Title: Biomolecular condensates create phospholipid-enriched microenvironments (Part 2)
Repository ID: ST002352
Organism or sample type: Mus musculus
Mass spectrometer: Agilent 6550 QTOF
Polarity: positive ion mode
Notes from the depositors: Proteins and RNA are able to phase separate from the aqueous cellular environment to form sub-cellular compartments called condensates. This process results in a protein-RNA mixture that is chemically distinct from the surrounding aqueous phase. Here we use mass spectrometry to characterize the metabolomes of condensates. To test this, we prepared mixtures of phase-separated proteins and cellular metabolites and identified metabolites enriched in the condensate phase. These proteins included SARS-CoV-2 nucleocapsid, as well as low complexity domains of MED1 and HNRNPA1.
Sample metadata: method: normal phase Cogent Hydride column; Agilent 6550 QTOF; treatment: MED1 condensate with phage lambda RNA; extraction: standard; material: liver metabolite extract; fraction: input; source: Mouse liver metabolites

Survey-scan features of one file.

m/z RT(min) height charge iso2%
426.4 1.59 1.3e4 - -
453.4 1.59 1.3e4 - -
218.1 1.59 1.3e4 - -
202.1 1.59 1.3e4 - -
362.3 1.59 1.2e4 - -
127.1 1.59 1.1e4 - -
442.4 1.59 1.1e4 - -
333.2 1.59 1.1e4 - -
398.3 1.59 1.1e4 - -
419.3 1.59 1.1e4 - -
268.2 1.59 1.1e4 - -
481.5 1.59 1.0e4 - -
169.1 1.59 1.0e4 - -
280.3 1.60 2.9e4 - -
508.5 1.60 2.7e4 - -
425.4 1.60 1.5e4 - -
638.3 1.60 1.3e4 - -
282.2 1.60 1.3e4 - -
458.4 1.60 1.1e4 - -
468.4 1.60 8.9e3 - -
286.2 1.62 3.5e4 - -
467.4 1.62 1.2e4 - -
419.2 1.64 2.9e4 - -
419.1 1.64 2.5e4 - -
276.2 1.65 2.7e4 - -
669.3 1.65 1.8e4 - -
316.3 1.65 1.5e4 - -
697.4 1.65 1.3e4 - -
264.2 1.65 1.3e4 - -
418.1 1.65 1.2e4 - -
656.3 1.65 1.1e4 - -
496.5 1.65 1.0e4 - -
268.0 1.67 3.2e4 - -
331.3 1.67 3.2e4 - -
344.3 1.67 2.9e4 - -
502.3 1.67 2.4e4 - -
369.3 1.67 2.3e4 - -
580.5 1.67 2.1e4 - -
388.3 1.67 1.6e4 - -
437.4 1.67 1.5e4 - -
641.3 1.67 1.1e4 - -
582.6 1.67 9.5e3 - -
582.5 1.67 9.5e3 - -
151.0 1.69 3.1e4 - -
524.5 1.69 2.8e4 - -
540.4 1.69 2.6e4 - -
179.1 1.69 1.5e4 - -
348.3 1.69 1.4e4 - -
46.1 1.69 1.3e4 - -
212.2 1.69 1.2e4 - -
217.1 1.70 1.4e4 - -
259.2 1.74 2.7e4 - -
664.5 1.75 3.0e4 - -
129.1 1.77 1.9e4 - -
118.1 1.82 2.5e4 - -
251.2 1.82 1.7e4 - -
142.1 1.84 2.0e4 - -
315.2 1.85 3.1e4 - -
100.1 1.85 2.2e4 - -
722.5 1.87 3.4e4 - -
968.1 1.87 1.6e4 - -
199.1 1.90 2.6e4 - -
343.3 1.92 2.6e4 - -
272.2 1.94 2.2e4 - -
145.1 1.95 3.1e4 - -
156.1 1.95 2.0e4 - -
637.3 1.95 2.0e4 - -
270.2 1.95 1.7e4 - -
371.3 1.97 2.8e4 - -
383.4 1.99 2.3e4 - -
265.2 1.99 1.7e4 - -
411.4 1.99 1.6e4 - -
281.2 1.99 1.6e4 - -
243.2 2.00 2.9e4 - -
272.2 2.00 2.5e4 - -
703.5 2.00 2.0e4 - -
256.2 2.00 1.6e4 - -
314.3 2.02 2.9e4 - -
344.3 2.02 2.8e4 - -
276.2 2.02 2.4e4 - -
356.3 2.02 2.3e4 - -
318.2 2.02 2.2e4 - -
416.2 2.02 2.2e4 - -
215.1 2.02 2.1e4 - -
301.2 2.02 2.1e4 - -
274.2 2.02 2.0e4 - -
367.3 2.02 1.9e4 - -
200.1 2.02 1.8e4 - -
137.1 2.02 1.6e4 - -
237.1 2.03 3.2e4 - -
414.4 2.03 1.6e4 - -
153.1 2.03 1.5e4 - -
291.2 2.05 2.4e4 - -
237.2 2.05 2.2e4 - -
209.2 2.07 3.1e4 - -
197.1 2.07 2.3e4 - -
353.3 2.07 1.9e4 - -
216.2 2.07 1.9e4 - -
298.3 2.07 1.8e4 - -
385.3 2.07 1.8e4 - -
788.6 2.07 1.7e4 - -
398.4 2.07 1.5e4 - -
639.1 2.07 1.3e4 - -
287.2 2.08 2.8e4 - -
325.3 2.08 2.7e4 - -
260.2 2.08 2.6e4 - -
302.2 2.08 2.4e4 - -
273.2 2.08 2.2e4 - -
225.2 2.08 2.2e4 - -
169.1 2.08 2.0e4 - -
232.2 2.08 1.9e4 - -
367.4 2.08 1.4e4 - -
374.3 2.10 2.9e4 - -
199.1 2.10 2.9e4 - -
342.3 2.10 2.8e4 - -
199.2 2.10 2.7e4 - -
332.2 2.10 2.7e4 - -
287.2 2.10 2.4e4 - -
273.2 2.10 2.4e4 - -
258.2 2.10 2.3e4 - -
239.2 2.10 2.1e4 - -
416.3 2.10 1.8e4 - -
329.3 2.12 3.5e4 - -
314.3 2.12 3.2e4 - -
343.3 2.12 3.0e4 - -
360.3 2.12 3.0e4 - -
181.1 2.12 2.9e4 - -
369.3 2.12 2.9e4 - -
344.3 2.12 2.8e4 - -
328.3 2.12 2.7e4 - -
388.3 2.12 2.6e4 - -
272.2 2.12 2.5e4 - -
111.0 2.12 2.2e4 - -
402.3 2.12 2.2e4 - -
356.3 2.12 2.1e4 - -
318.2 2.12 2.0e4 - -
185.1 2.12 1.9e4 - -
381.3 2.12 1.8e4 - -
229.2 2.12 1.8e4 - -
400.3 2.12 1.8e4 - -
186.1 2.12 1.6e4 - -
304.2 2.12 1.5e4 - -
257.2 2.13 3.5e4 - -
330.3 2.13 3.3e4 - -
570.5 2.13 3.0e4 - -
383.3 2.13 2.0e4 - -
688.5 2.13 1.7e4 - -
411.4 2.13 1.6e4 - -
259.2 2.15 1.8e4 - -
384.3 2.15 1.8e4 - -
200.1 2.15 1.5e4 - -
279.2 2.15 1.3e4 - -
346.3 2.17 3.0e4 - -
122.1 2.22 1.7e4 - -
300.3 2.25 2.6e4 - -
230.2 2.25 2.5e4 - -
351.2 2.25 2.0e4 - -
860.7 2.27 3.3e4 1 -
371.3 2.27 2.6e4 - -
202.1 2.28 2.8e4 - -
614.5 2.30 3.1e4 - -
561.1 2.30 1.9e4 - -
251.2 2.35 1.8e4 - -
212.2 2.37 1.7e4 - -
136.1 2.40 3.1e4 - -
902.2 2.51 2.1e4 - -
658.5 2.53 3.3e4 - -
300.2 2.53 1.5e4 - -
153.0 2.58 2.0e4 - -
475.3 2.58 2.0e4 - -
468.1 2.58 1.7e4 - -
439.1 2.58 1.6e4 - -
639.1 2.58 1.6e4 - -
785.5 2.61 1.7e4 - -
904.7 2.66 2.8e4 - -
300.2 2.66 2.0e4 - -
302.2 2.68 2.0e4 - -
259.2 2.68 1.7e4 - -
790.6 2.70 2.2e4 - -
97.1 2.70 1.9e4 - -
86.1 2.71 2.7e4 - -
253.2 2.71 2.2e4 - -
237.2 2.71 2.1e4 - -
655.3 2.71 1.9e4 - -
169.1 2.71 1.8e4 - -
356.3 2.71 1.6e4 - -
402.3 2.71 1.6e4 - -
370.3 2.71 1.6e4 - -
274.2 2.73 1.6e4 - -
367.3 2.73 1.6e4 - -
225.1 2.75 2.4e4 - -
276.2 2.75 2.4e4 - -
225.2 2.75 2.1e4 - -
272.2 2.75 2.0e4 - -
270.3 2.75 1.9e4 - -
215.1 2.75 1.8e4 - -
388.3 2.75 1.8e4 - -
383.3 2.75 1.8e4 - -
315.3 2.76 3.4e4 - -
260.2 2.76 2.5e4 - -
